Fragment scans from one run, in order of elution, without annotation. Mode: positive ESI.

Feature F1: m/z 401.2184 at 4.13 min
strong (>30%): 105.0319 109.0584 125.0986 153.0991 187.1348 189.1099 207.0832 227.1108 244.1215 261.1910 277.1678 363.1732 366.1170 387.2451

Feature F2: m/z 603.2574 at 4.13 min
strong (>30%): 261.1082 365.1353
medium (5-30%): 262.1107 365.0339 365.1930 366.1398
weak (<5%): 201.1086 243.1048 251.1227 263.1163 367.1648 391.0698 393.0982 573.2705

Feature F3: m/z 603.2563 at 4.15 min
strong (>30%): 261.1068 365.1378
medium (5-30%): 121.1017 189.0889 262.1149 263.1139 272.1716 274.1432 278.2194 296.2284 366.1468 367.1303 392.2187 397.2172

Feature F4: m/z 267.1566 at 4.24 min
strong (>30%): 267.1554
medium (5-30%): 121.0930 133.0987 202.0739 206.1072 209.1120 235.1074 240.1782 249.1319 265.1093 265.1459
weak (<5%): 265.2435

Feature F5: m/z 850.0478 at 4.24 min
strong (>30%): 807.9960
medium (5-30%): 160.0721 207.0681 278.2050 431.9479 523.9342 543.9495 563.9777 659.1060 675.9481 675.9866 807.9001 809.0156 850.0587

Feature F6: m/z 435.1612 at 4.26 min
strong (>30%): 435.1588
medium (5-30%): 159.0789 168.1082 198.0933 227.1361 233.0735 251.1012 333.1737 334.1022 377.1643 390.2985 415.2605 433.2003 433.2425

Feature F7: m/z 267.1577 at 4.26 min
strong (>30%): 114.0922 123.1128 155.0883 231.1476 233.9743 245.0074 247.2437 248.1890 249.1507 249.1942 250.1483 251.1348 265.0158 265.1774

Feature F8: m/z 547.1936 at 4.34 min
strong (>30%): 337.1069 338.1074
medium (5-30%): 226.0792 233.0864 261.1128 292.1770 293.1767 300.9524 301.1817 333.1693 335.1824 430.2484 485.0943 545.2963

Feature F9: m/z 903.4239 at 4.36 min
strong (>30%): 471.1882
medium (5-30%): 227.1163 245.0669 245.1369 283.0994 301.0973 319.1010 471.0664 472.1407 472.1840 473.2059 487.1770 745.2578 903.4279

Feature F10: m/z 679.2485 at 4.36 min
strong (>30%): 337.1050 365.1360
medium (5-30%): 169.0936 337.0684 337.1446 338.0938 365.2162 366.1415 471.1843
weak (<5%): 163.0882 211.0913 367.1446 387.1994 676.3413

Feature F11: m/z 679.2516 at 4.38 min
strong (>30%): 337.0996 365.1334
medium (5-30%): 338.1027 366.1425
weak (<5%): 113.0887 143.0731 261.1510 271.1711 349.1568 351.2210 353.2122 365.0503 367.1452 383.1513

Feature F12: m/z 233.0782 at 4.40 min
strong (>30%): 233.0755
medium (5-30%): 215.0271
weak (<5%): 163.0710 203.0249 212.8969 217.1181

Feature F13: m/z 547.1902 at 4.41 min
strong (>30%): 337.1043
medium (5-30%): 170.0936 171.0641 184.1152 207.0720 233.0771 241.1067 338.0325 338.1090 393.8479 491.2735 493.2912 544.2524 545.2906

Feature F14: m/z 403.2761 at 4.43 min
strong (>30%): 270.2417
medium (5-30%): 152.0820 159.0968 163.0710 185.0969 203.1249 251.1564 271.2183 271.2402 323.2001 351.2741 385.2841 387.1859 403.2773

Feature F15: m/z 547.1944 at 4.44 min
strong (>30%): 337.1021
medium (5-30%): 167.0731 194.0999 233.0812 246.8731 251.1541 259.0772 299.0846 337.0364 338.1049 375.1087 379.2331 386.1484 544.2717

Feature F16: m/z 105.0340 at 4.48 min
strong (>30%): 105.0362
medium (5-30%): 78.0364

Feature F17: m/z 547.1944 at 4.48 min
strong (>30%): 337.1037
medium (5-30%): 192.0785 227.1332 231.1489 233.0839 247.1339 285.1011 288.2142 338.1084 339.1127 545.2540 545.3282
weak (<5%): 171.0830 335.1945

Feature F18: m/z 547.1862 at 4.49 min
strong (>30%): 337.1060
medium (5-30%): 172.1169 175.1149 181.0880 213.1022 233.0803 261.1137 297.1734 336.9957 338.1069 369.1099 407.0424 438.1250 545.2822

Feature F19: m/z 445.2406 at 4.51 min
strong (>30%): 227.1356 233.0843 241.1366 253.1320 259.1565 429.2583
medium (5-30%): 121.1042 139.1079 153.0867 207.1082 213.0699 245.1171 245.1450 429.1872

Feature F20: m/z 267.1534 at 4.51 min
strong (>30%): 95.0832 135.1158 151.1077 209.1139 231.1740 247.2418 249.1512 251.1692
medium (5-30%): 183.0655

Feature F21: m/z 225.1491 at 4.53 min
strong (>30%): 225.1503
medium (5-30%): 85.0332 109.0659 119.0874 179.0626 189.1201 191.1450 194.1091 207.1350

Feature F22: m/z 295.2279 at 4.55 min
strong (>30%): 93.0722 119.0908 151.1110 153.0899 163.0659 181.1555 197.1634 253.0574 259.2184 261.1719 261.2169 275.2026 277.1866 293.2475

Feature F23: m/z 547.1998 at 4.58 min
strong (>30%): 337.1035 338.1072
medium (5-30%): 145.0992 187.1085 228.9111 232.2859 233.0748 241.1330 270.0415 309.2055 337.0404 491.2706 545.2528 545.3379

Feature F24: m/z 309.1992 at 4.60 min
strong (>30%): 105.0585 133.1011 187.1509 194.1275 273.1870 291.2014 307.1479 309.2020
medium (5-30%): 99.0711 107.0450 233.0653 242.0973 293.2193 307.2035

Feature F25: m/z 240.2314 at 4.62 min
strong (>30%): 163.0739 240.2338
medium (5-30%): 105.0315 126.9692 157.0874 162.9894 164.0767 181.1618 201.1421 211.1693 223.1667 235.0895
weak (<5%): 129.0844

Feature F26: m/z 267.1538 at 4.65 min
strong (>30%): 251.1984 267.1566
medium (5-30%): 105.0230 150.0534 164.1524 165.1276 166.0923 195.0364 221.1531 232.8786 233.1850 249.1521 250.1336 251.1565

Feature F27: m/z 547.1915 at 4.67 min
strong (>30%): 337.0982
medium (5-30%): 139.0329 179.1232 181.0840 203.0610 211.0222 227.1206 229.9229 233.0775 297.2105 305.1691 335.1762 338.1146 545.2572

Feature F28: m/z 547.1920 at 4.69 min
strong (>30%): 337.1035
medium (5-30%): 109.0621 138.0524 160.9947 173.0628 190.0442 233.0690 294.2028 323.1070 337.0434 338.1119 525.2739 529.2779 545.3368

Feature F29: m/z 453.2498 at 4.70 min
strong (>30%): 167.0718 233.0825 453.2541
medium (5-30%): 135.0870 173.0477 179.1921 241.0444 265.1423 282.1188 311.1835 315.1923 339.1993 437.2232 451.1242

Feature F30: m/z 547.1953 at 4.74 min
strong (>30%): 337.1044
medium (5-30%): 174.1562 233.0816 261.1137 266.1229 283.0703 321.1812 337.0453 337.2316 338.0912 367.3074 373.2367 529.2559 545.3430

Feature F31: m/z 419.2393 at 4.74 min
strong (>30%): 226.1790 226.2164 401.2015 402.2336
medium (5-30%): 99.0721 105.0351 163.0740 172.0587 173.1222 213.0839 326.1605 335.2155 386.2190 417.2237

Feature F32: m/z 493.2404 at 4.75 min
strong (>30%): 493.2400
medium (5-30%): 112.1222 144.1167 169.0524 199.0713 303.2095 337.0856 338.2140 468.1905 471.4830 491.2690
weak (<5%): 187.1082 191.1687 303.1495

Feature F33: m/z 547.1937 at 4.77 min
strong (>30%): 337.1032
medium (5-30%): 204.0989 213.1179 214.1125 233.0737 335.2028 338.1044 355.2075 369.2009 374.2292 387.1932 401.1862 529.2921 545.3308

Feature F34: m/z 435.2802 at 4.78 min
strong (>30%): 139.0478 435.2798
medium (5-30%): 99.0805 123.1203 193.1129 249.1509 265.1446 287.0824 313.1794 400.2616 417.2887 418.2710 433.2223 433.2710

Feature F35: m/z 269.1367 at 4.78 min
strong (>30%): 269.1397
medium (5-30%): 85.0342 125.0614 160.1287 199.1254 209.0405 209.1627 224.1748 245.0795 251.2210 267.0671 267.1674
weak (<5%): 248.2378 251.1423

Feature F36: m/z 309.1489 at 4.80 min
strong (>30%): 309.1449
medium (5-30%): 108.0919 129.0975 146.0892 162.0557 174.0697 178.0818 185.1086 207.0863 235.0811 273.1762 289.1795 291.2069 293.2207

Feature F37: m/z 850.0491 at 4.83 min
strong (>30%): 808.0020 850.0438
medium (5-30%): 95.0489 195.0378 247.9280 353.1543 411.9544 423.2314 451.9615 523.2947 543.9789 563.9659 675.9832 809.0126

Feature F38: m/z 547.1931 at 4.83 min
strong (>30%): 337.1008
medium (5-30%): 213.0844 233.0262 233.0779 234.0897 280.2353 281.1282 329.1368 338.1076 391.1869 407.0629 447.2540 505.2822 545.3580

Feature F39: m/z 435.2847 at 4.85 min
strong (>30%): 435.2813
medium (5-30%): 121.0274 123.0580 139.0490 170.0990 195.1126 235.0960 259.1885 319.1170 399.2359 402.1898 417.2734 433.2206 433.2594

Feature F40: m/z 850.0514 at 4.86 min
strong (>30%): 807.9995
medium (5-30%): 227.9164 319.9376 431.9479 523.9555 543.9485 563.9528 635.9242 635.9669 675.9293 675.9726 787.3631 807.8146 809.0034

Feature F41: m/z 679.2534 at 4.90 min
strong (>30%): 337.1010 365.1378
medium (5-30%): 338.1085 366.1385
weak (<5%): 91.0558 261.0986 307.1505 315.1153 339.0981 351.1382 351.2224 363.2256 365.0513 367.1396

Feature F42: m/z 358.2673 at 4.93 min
strong (>30%): 163.0766
medium (5-30%): 97.0616 133.1010 163.0443 223.1647 261.1634 267.1645 293.1794 302.1748 323.1839 339.2010 341.2040 341.2353 356.2965

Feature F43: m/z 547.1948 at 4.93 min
strong (>30%): 337.1025
medium (5-30%): 197.1212 233.0735 235.0865 301.8512 337.0474 337.1822 338.0818 338.1133 357.2369 365.1317 509.3009 529.3503 545.3444

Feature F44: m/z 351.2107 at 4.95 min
strong (>30%): 351.2061
medium (5-30%): 85.0274 111.0871 155.0921 177.1250 191.0815 191.1102 191.1473 227.1508 245.1427 259.1416 291.1860 335.2224 349.2085

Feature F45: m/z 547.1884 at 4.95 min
strong (>30%): 337.1034
medium (5-30%): 117.0947 161.0742 217.1001 223.1373 233.0587 233.0836 262.1194 295.1566 307.1575 335.0916 337.2054 338.1016 545.3498

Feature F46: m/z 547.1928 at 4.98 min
strong (>30%): 337.1056
medium (5-30%): 162.0687 233.0227 233.0774 245.1382 331.9821 335.1675 337.0546 338.1045 363.1611 413.9371 487.2405 545.2292 545.2774

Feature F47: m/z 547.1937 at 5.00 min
strong (>30%): 337.1096
medium (5-30%): 143.1002 199.1367 203.1370 229.0795 234.0783 261.1096 277.1419 337.0669 337.1996 338.1050 509.2843 544.3214 545.3618

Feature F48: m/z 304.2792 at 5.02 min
strong (>30%): 304.2832
medium (5-30%): 100.0417 121.0934 129.0900 141.0906 153.1258 177.0953 185.0461 231.1939 243.0320 249.2265 250.2589 256.1455 286.2701

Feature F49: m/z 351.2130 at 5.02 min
strong (>30%): 351.2125
medium (5-30%): 104.9977 149.1005 158.1150 175.0660 175.1518 233.1031 257.1920 277.1741 317.1799 323.1667 333.2075 343.2841 349.2278

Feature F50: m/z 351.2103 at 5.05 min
strong (>30%): 163.0855 177.1109 177.1576 233.1316 249.1425 251.1738 263.0853 275.1335 277.2329 282.0661 333.2992 349.1445 349.1856 349.2266

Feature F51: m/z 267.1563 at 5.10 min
strong (>30%): 249.1509 267.1551
medium (5-30%): 93.9900 97.0673 135.0712 155.0846 181.0802 193.0726 225.0618 230.1913 239.1571 248.2477 251.2014 262.1031

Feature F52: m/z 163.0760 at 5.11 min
strong (>30%): 105.0340 163.0793
medium (5-30%): 106.0341 136.0505

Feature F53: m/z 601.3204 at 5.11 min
strong (>30%): 189.1167 227.1237 365.1239 379.2038 413.2202 583.3060
medium (5-30%): 171.0993 261.1152 291.1791 329.6588 397.2129 416.2394 584.3105 599.3433

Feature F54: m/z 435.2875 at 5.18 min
strong (>30%): 417.2709 435.2825
medium (5-30%): 107.0811 121.0398 143.0837 227.1273 317.1818 322.2019 369.1883 383.2426 395.1406 402.1763
weak (<5%): 133.0899 231.1176

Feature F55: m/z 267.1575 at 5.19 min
strong (>30%): 89.0549 95.0840 135.1298 137.1284 175.0317 248.1818 263.0862 265.1454
medium (5-30%): 209.1986

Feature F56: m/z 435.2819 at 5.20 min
strong (>30%): 435.2874
medium (5-30%): 119.0793 132.9466 136.0842 155.1456 159.1113 209.1551 229.1396 268.2709 328.2349 416.2154 417.2851 418.2593 433.2506

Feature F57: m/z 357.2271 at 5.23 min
strong (>30%): 113.0974 130.0518 163.0741 179.0693 355.2675 357.2280
medium (5-30%): 129.0680 148.0795 163.0419 175.1174 179.1066 295.2422 323.1845 355.1905

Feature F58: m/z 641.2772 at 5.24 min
strong (>30%): 453.1671 641.2753
medium (5-30%): 208.1075 227.0326 227.0667 227.1245 245.0620 263.0761 301.0879 337.1031 415.1609 454.1857 487.2977 639.3243

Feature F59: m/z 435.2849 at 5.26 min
strong (>30%): 435.2840
medium (5-30%): 121.0410 417.2796 433.2628
weak (<5%): 124.1189 141.1279 155.1101 163.0662 235.0983 261.2263 303.0881 361.2344 433.1461 433.2278

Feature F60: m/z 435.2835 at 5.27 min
strong (>30%): 435.2816
medium (5-30%): 121.0384 139.0533 399.2723 417.2691 418.2837 433.2654
weak (<5%): 109.0937 161.1403 203.1614 280.2018 285.0661 285.0926 401.2669

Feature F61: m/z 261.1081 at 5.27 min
strong (>30%): 146.0921 187.1106

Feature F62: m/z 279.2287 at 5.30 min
strong (>30%): 90.0897 109.0567 109.1006 123.1223 127.1122 137.0810 148.1064 165.1270 168.1062 175.1148 187.1172 233.2076 263.0763 274.1830

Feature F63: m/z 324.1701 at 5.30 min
strong (>30%): 107.0442 133.0654 161.0633 176.0846 177.0882 322.2021 324.1717
medium (5-30%): 170.0674 171.0788 185.1027 189.0852 240.0688 249.0895 322.2325

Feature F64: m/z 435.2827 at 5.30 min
strong (>30%): 415.2531 433.2188 435.2843
medium (5-30%): 121.0445 167.1489 173.1293 180.0774 183.1021 184.1400 229.1264 243.9409 377.0693 391.2981 433.2730

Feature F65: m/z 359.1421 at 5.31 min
strong (>30%): 163.0757 179.0757 357.2215
medium (5-30%): 111.0772 137.0830 148.0659 164.0722 165.0861 179.0509 180.0777 193.0888 278.2433 283.1978 322.2597

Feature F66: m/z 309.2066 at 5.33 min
strong (>30%): 137.0981 291.1932 293.2087
medium (5-30%): 91.0587 93.0600 96.0672 121.1049 151.1022 193.0926 193.1289 193.2119 239.1608 245.1972 292.1740

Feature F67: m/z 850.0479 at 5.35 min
strong (>30%): 808.0001 850.0357
medium (5-30%): 234.1569 237.8932 245.9349 319.9277 365.1922 495.2657 583.9739 675.9871 791.0114 807.8243 808.9792 809.0208

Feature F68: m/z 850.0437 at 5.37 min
strong (>30%): 807.9922
medium (5-30%): 172.1176 227.1286 227.9421 235.1333 245.9329 277.1593 388.9796 431.9508 451.9482 509.2866 675.9817 808.9891 850.0435

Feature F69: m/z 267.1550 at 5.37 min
strong (>30%): 267.1581
medium (5-30%): 101.0595 105.0366 176.1088 187.9837 205.1983 209.1059 220.1727 226.0843 239.0586 249.1431 249.1826 262.0964 265.0305

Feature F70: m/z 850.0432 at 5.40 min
strong (>30%): 808.0045
medium (5-30%): 227.9355 230.9193 254.9690 337.9529 339.9403 394.2034 509.2722 523.9626 649.4016 675.9883 807.9042 809.0013 850.0522

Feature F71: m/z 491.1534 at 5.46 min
strong (>30%): 105.0349 334.0923 475.1076
medium (5-30%): 149.0594 150.0659 160.9927 179.0006 197.0051 267.0543 336.0852 371.0807 389.0903 476.0897 476.1239

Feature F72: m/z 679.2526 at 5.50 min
strong (>30%): 337.1049 365.1317
medium (5-30%): 338.1054 366.1394
weak (<5%): 135.0737 365.2039 365.2317 367.1387

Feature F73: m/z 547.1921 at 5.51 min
strong (>30%): 337.1047
medium (5-30%): 187.1328 233.0757 278.0610 337.0556 338.0616 338.0972 429.2030 545.2044 545.2709 545.3336
weak (<5%): 185.0471 307.0785 351.1648

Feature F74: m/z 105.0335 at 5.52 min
strong (>30%): 105.0349
medium (5-30%): 104.0768 105.0659

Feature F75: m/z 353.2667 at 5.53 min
strong (>30%): 108.0881 163.1526 261.2200 263.2357
medium (5-30%): 95.0811 121.1052 129.0997 167.1288 173.1346 243.2040 263.0868 271.0073 275.2351 351.2120

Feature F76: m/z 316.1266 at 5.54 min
strong (>30%): 149.0595
medium (5-30%): 105.0349 150.0621 279.2299
weak (<5%): 106.0351 281.2466

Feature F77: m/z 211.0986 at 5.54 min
strong (>30%): 105.0345 149.0605
medium (5-30%): 149.0150 150.0466 150.0653 167.0631 193.0886

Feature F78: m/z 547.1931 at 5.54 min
strong (>30%): 337.1045
medium (5-30%): 163.1150 184.0853 213.1170 233.0731 234.0769 236.0931 338.1009 339.1138 358.2339 359.2222 457.2429 545.1851 545.2991

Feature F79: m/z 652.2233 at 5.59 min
strong (>30%): 337.1034
medium (5-30%): 337.2323 338.1062 339.2509
weak (<5%): 335.2036 338.2371 339.1148 340.2472

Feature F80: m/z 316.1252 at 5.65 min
strong (>30%): 149.0598 279.2309
medium (5-30%): 105.0345 141.1289 150.0630 159.1042 173.1196 175.0957 261.2189 280.2364 297.2361
weak (<5%): 95.0810 121.1049 151.0639

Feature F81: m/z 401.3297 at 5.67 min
strong (>30%): 282.2770 283.2792
medium (5-30%): 145.1286 159.0868 163.0776 252.8727 254.2511 282.2302 297.8746 305.1971 319.1790 383.2101 390.0609 399.3106

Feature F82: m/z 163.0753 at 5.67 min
strong (>30%): 105.0343 163.0726
medium (5-30%): 91.0557 105.0180 106.0371 121.1034

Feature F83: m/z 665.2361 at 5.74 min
strong (>30%): 337.1029 351.1197
medium (5-30%): 338.1170 352.1195
weak (<5%): 165.1445 177.1137 237.0277 243.0971 295.2121 337.2438 338.0641 338.0881 353.1178 663.3456

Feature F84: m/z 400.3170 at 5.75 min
strong (>30%): 383.2336 383.2902 398.2967
medium (5-30%): 141.1263 142.0791 149.0613 159.0785 311.1740 346.1405 353.3080 356.1978 364.3137 385.2974 400.3152

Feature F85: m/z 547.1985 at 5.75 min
strong (>30%): 337.1005
medium (5-30%): 99.9843 115.9532 233.0774 237.1114 255.2313 319.1891 338.0557 338.1095 355.2944 447.2664 471.1515 511.3560 545.3027

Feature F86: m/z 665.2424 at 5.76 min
strong (>30%): 337.1006 351.1197
medium (5-30%): 338.1022 352.1218
weak (<5%): 129.0741 209.0890 318.1547 337.2232 351.2175 353.1195 365.1336 395.1275 481.2475 663.3600

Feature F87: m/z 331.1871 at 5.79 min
strong (>30%): 149.0616
medium (5-30%): 105.0354 149.0180 150.0573 151.0977 155.1104 163.0800 175.1570 184.1445 204.1298 225.0881 271.1530 314.2666 319.0638

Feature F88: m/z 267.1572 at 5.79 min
strong (>30%): 85.0981 123.1250 133.0779 161.1234 179.1465 205.1027 209.1023 212.1401 224.0674 231.1963 247.1100 249.1776 250.1954

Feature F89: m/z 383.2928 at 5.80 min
strong (>30%): 129.0621 130.0472 147.0791 254.2054 298.8916 381.1083
medium (5-30%): 105.0730 131.0539 237.2245 254.2466 293.2566 347.2530 366.2516 367.2443

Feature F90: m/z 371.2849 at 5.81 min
strong (>30%): 129.0657 130.0491 147.0741
medium (5-30%): 84.0431 127.1054 147.0540 149.0609 150.0935 229.1489 242.2424 301.0950 309.2665 349.1415 354.2640

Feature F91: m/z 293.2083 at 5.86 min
strong (>30%): 179.1441 275.2090 277.2175 293.2062
medium (5-30%): 97.0624 109.0785 117.0471 145.0901 146.1044 156.1343 163.0221 173.1266 231.1291 248.2073

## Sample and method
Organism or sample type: Homo sapiens
Acquired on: maXis
Sample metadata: material: skin swab; clinical group: deceased; method: reverse phase C18, positive ESI, maXis II; extract: 80% methanol; treatment: decomposition of donor body outdoors
Study: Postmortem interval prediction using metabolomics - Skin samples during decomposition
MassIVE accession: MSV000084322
